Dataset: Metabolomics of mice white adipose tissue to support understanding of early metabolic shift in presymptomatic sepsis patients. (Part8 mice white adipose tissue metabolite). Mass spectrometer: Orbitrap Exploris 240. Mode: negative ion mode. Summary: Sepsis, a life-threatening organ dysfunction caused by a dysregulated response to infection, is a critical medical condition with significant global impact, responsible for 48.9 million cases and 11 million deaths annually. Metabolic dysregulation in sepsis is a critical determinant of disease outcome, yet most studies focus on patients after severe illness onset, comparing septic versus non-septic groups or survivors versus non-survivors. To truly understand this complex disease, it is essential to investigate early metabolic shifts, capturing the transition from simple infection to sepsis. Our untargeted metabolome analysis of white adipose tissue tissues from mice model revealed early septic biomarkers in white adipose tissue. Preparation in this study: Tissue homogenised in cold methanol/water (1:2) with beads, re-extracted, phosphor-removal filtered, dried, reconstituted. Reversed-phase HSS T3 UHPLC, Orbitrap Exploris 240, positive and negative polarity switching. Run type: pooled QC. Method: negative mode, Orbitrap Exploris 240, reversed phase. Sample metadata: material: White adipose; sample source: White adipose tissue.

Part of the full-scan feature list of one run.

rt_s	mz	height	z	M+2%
545	353.200	2.1e6	1	4
545	112.986	2.9e6	-	-
545	436.132	9.8e5	1	36
545	446.161	8.6e5	1	5
545	472.109	4.9e5	1	72
545	393.249	4.1e5	1	-
545	132.868	2.9e5	-	-
545	495.115	2.7e5	1	36
545	459.139	2.4e5	1	-
546	126.881	2.3e5	-	-
549	443.332	3.2e5	1	-
549	532.220	2.7e5	-	-
551	125.873	1.6e6	-	-
552	421.227	3.7e6	1	4
552	397.227	1.0e6	1	-
554	102.949	4.0e5	-	-
556	112.986	3.1e6	-	-
556	68.996	1.4e6	-	-
556	398.072	6.7e5	1	59
556	408.101	4.5e5	1	33
557	441.253	6.4e5	1	-
562	485.279	4.5e5	1	-
566	293.179	1.6e6	1	5
566	529.306	2.8e5	1	-
568	325.184	4.4e6	1	4
568	393.172	2.7e5	1	-
570	102.949	4.1e5	-	-
596	125.873	1.5e6	-	-
597	337.206	7.6e5	1	3
599	606.039	5.7e5	1	22
599	596.010	2.8e5	1	58
602	339.200	2.1e6	1	4
602	68.996	1.3e6	-	-
603	328.098	2.9e5	1	-
612	125.873	1.5e6	-	-
616	102.949	3.9e5	-	-
616	381.232	5.5e5	1	-
622	135.902	2.9e6	-	-
625	123.902	2.5e5	-	-
628	425.258	3.2e5	1	-
629	112.986	2.5e6	-	-
629	68.996	1.2e6	-	-
642	68.996	1.2e6	-	-
651	135.902	2.9e6	-	-
651	100.934	1.9e6	-	-
653	112.986	2.6e6	-	-
654	68.996	1.2e6	-	-
670	135.902	2.9e6	-	-
679	112.986	2.5e6	-	-
679	68.996	1.1e6	-	-
681	125.873	1.7e6	-	-
691	135.902	3.1e6	-	-
696	102.949	4.1e5	-	-
701	125.873	1.6e6	-	-
703	68.996	1.2e6	-	-
736	102.949	4.1e5	-	-
746	125.873	1.4e6	-	-
755	102.949	4.3e5	-	-
772	132.868	3.4e5	-	-
791	135.902	3.0e6	-	-
791	125.873	1.6e6	-	-
801	85.947	2.9e5	-	-
813	68.996	1.1e6	-	-
815	102.949	3.9e5	-	-
821	133.907	2.2e5	-	-
824	68.996	1.1e6	-	-
851	125.873	1.6e6	-	-
867	474.193	3.4e5	1	-
868	412.192	5.5e5	1	-
870	464.164	2.3e5	1	-
